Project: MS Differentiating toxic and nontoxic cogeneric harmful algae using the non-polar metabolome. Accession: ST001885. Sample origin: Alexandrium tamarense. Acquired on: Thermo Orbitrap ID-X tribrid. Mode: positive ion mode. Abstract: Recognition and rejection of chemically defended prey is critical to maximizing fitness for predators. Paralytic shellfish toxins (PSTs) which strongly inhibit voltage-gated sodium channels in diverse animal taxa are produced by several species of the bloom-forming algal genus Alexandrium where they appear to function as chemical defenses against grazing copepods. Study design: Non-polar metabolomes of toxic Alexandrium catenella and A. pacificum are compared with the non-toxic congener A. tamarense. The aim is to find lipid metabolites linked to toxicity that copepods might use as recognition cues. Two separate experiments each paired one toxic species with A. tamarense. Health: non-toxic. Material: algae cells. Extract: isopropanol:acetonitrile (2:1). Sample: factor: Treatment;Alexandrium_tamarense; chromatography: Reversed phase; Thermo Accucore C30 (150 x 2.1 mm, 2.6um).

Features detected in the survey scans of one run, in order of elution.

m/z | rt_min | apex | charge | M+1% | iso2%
787.523 | 3.52 | 2.2e6 | 1 | 25 | 7
952.687 | 3.52 | 1.1e6 | 1 | 82 | -
813.635 | 3.52 | 4.0e5 | - | - | -
1590.022 | 3.52 | 3.6e5 | - | - | -
1588.547 | 3.52 | 3.2e5 | 2 | 110 | -
766.547 | 3.52 | 1.2e6 | - | - | -
753.571 | 3.52 | 1.1e6 | - | - | -
852.635 | 3.52 | 7.3e5 | 1 | 48 | -
835.568 | 3.52 | 6.5e5 | 1 | 59 | -
1210.813 | 3.52 | 5.8e5 | 1 | 87 | 36
938.708 | 3.52 | 5.3e5 | 1 | 80 | -
672.520 | 3.52 | 3.3e5 | - | - | -
792.562 | 3.53 | 2.4e6 | 1 | 49 | 13
812.604 | 3.53 | 1.2e6 | - | - | -
674.536 | 3.53 | 5.6e5 | 1 | 56 | -
851.599 | 3.53 | 4.4e5 | 1 | 59 | -
848.580 | 3.53 | 4.0e5 | - | - | -
936.692 | 3.53 | 3.8e5 | - | - | -
940.687 | 3.53 | 3.6e5 | - | - | -
930.615 | 3.54 | 7.8e5 | - | - | -
842.577 | 3.57 | 1.9e6 | 1 | 51 | -
872.625 | 3.57 | 1.8e6 | 1 | 50 | -
931.618 | 3.57 | 5.8e5 | - | - | -
813.608 | 3.58 | 1.3e6 | - | - | -
858.572 | 3.58 | 1.2e6 | - | - | -
1099.638 | 3.58 | 6.7e5 | - | - | -
173.448 | 3.59 | 2.4e6 | - | - | -
1674.236 | 3.59 | 2.0e6 | 1 | 131 | 64
808.049 | 3.59 | 1.5e6 | - | - | -
821.270 | 3.59 | 1.5e6 | - | - | -
812.605 | 3.59 | 1.2e6 | - | - | -
770.593 | 3.59 | 1.0e6 | - | - | -
809.038 | 3.59 | 9.0e5 | - | - | -
822.285 | 3.59 | 8.9e5 | - | - | -
203.781 | 3.59 | 6.3e5 | - | - | -
203.780 | 3.59 | 5.5e5 | - | - | -
750.528 | 3.59 | 5.2e5 | - | - | -
1365.989 | 3.59 | 4.5e5 | - | - | -
490.447 | 3.60 | 1.9e6 | 1 | 36 | -
173.449 | 3.60 | 1.3e6 | - | - | -
771.597 | 3.60 | 9.0e5 | - | - | -
1851.360 | 3.60 | 6.4e5 | - | - | -
869.601 | 3.61 | 1.4e6 | - | - | -
905.515 | 3.61 | 1.2e6 | - | - | -
883.533 | 3.61 | 1.0e6 | - | - | -
906.615 | 3.61 | 9.4e5 | - | - | -
623.503 | 3.62 | 9.5e5 | - | - | -
631.433 | 3.63 | 9.6e5 | - | - | -
700.551 | 3.63 | 4.6e5 | - | - | -
770.578 | 3.63 | 1.9e6 | 1 | 75 | -
907.558 | 3.63 | 9.5e5 | - | - | -
939.512 | 3.63 | 8.3e5 | 1 | 66 | -
563.467 | 3.63 | 6.9e5 | - | - | -
773.575 | 3.63 | 6.0e5 | - | - | -
654.509 | 3.63 | 5.3e5 | - | - | -
1472.015 | 3.63 | 4.7e5 | - | - | -
1477.080 | 3.63 | 4.0e5 | - | - | -
1495.085 | 3.64 | 1.9e6 | 1 | 95 | 51
553.390 | 3.64 | 1.2e6 | 1 | 36 | -
889.576 | 3.64 | 1.2e6 | 1 | 37 | -
576.466 | 3.65 | 2.3e6 | 1 | 41 | -
698.499 | 3.65 | 1.6e6 | 1 | 42 | -
618.513 | 3.65 | 1.6e6 | - | - | -
774.549 | 3.65 | 1.4e6 | 1 | 53 | -
632.528 | 3.65 | 1.1e6 | - | - | -
936.587 | 3.65 | 4.8e5 | - | - | -
1036.618 | 3.65 | 4.7e5 | 1 | 56 | -
690.531 | 3.65 | 3.8e5 | - | - | -
966.682 | 3.66 | 3.0e6 | 1 | 58 | 18
726.531 | 3.66 | 1.0e6 | 1 | 48 | -
768.578 | 3.66 | 9.4e5 | 1 | 52 | -
907.608 | 3.66 | 9.3e5 | - | - | -
795.573 | 3.66 | 8.2e5 | 1 | 47 | 10
392.288 | 3.66 | 3.4e5 | - | - | -
786.624 | 3.67 | 3.1e6 | 1 | 55 | 12
851.599 | 3.67 | 1.2e6 | 1 | 59 | -
680.525 | 3.67 | 6.9e5 | 1 | 65 | -
624.462 | 3.67 | 5.3e5 | - | - | -
694.541 | 3.67 | 3.5e5 | - | - | -
657.449 | 3.68 | 1.3e6 | 1 | 38 | -
849.583 | 3.68 | 9.9e5 | 1 | 37 | -
940.687 | 3.68 | 6.7e5 | 1 | 62 | 19
892.594 | 3.68 | 4.5e5 | 1 | 56 | -
800.604 | 3.69 | 1.9e6 | - | - | -
664.494 | 3.69 | 8.5e5 | 1 | 53 | -
411.431 | 3.69 | 4.6e5 | 1 | 21 | -
740.604 | 3.69 | 4.1e5 | 1 | 46 | -
692.567 | 3.70 | 4.9e5 | 1 | 45 | -
492.405 | 3.70 | 4.4e5 | 1 | 34 | -
865.638 | 3.71 | 1.1e6 | 1 | 57 | 16
640.588 | 3.71 | 8.6e5 | 1 | 39 | -
1015.601 | 3.71 | 4.0e5 | 1 | 88 | 41
659.467 | 3.71 | 3.9e5 | 1 | 45 | -
703.505 | 3.72 | 1.2e6 | 1 | 45 | -
478.389 | 3.72 | 7.9e5 | 1 | 31 | -
1339.908 | 3.72 | 5.8e5 | 1 | 106 | 47
679.491 | 3.72 | 5.4e5 | - | - | -
863.626 | 3.72 | 4.5e5 | 1 | 82 | 71
858.645 | 3.73 | 1.8e6 | 1 | 64 | -
405.213 | 3.73 | 6.3e5 | - | - | -
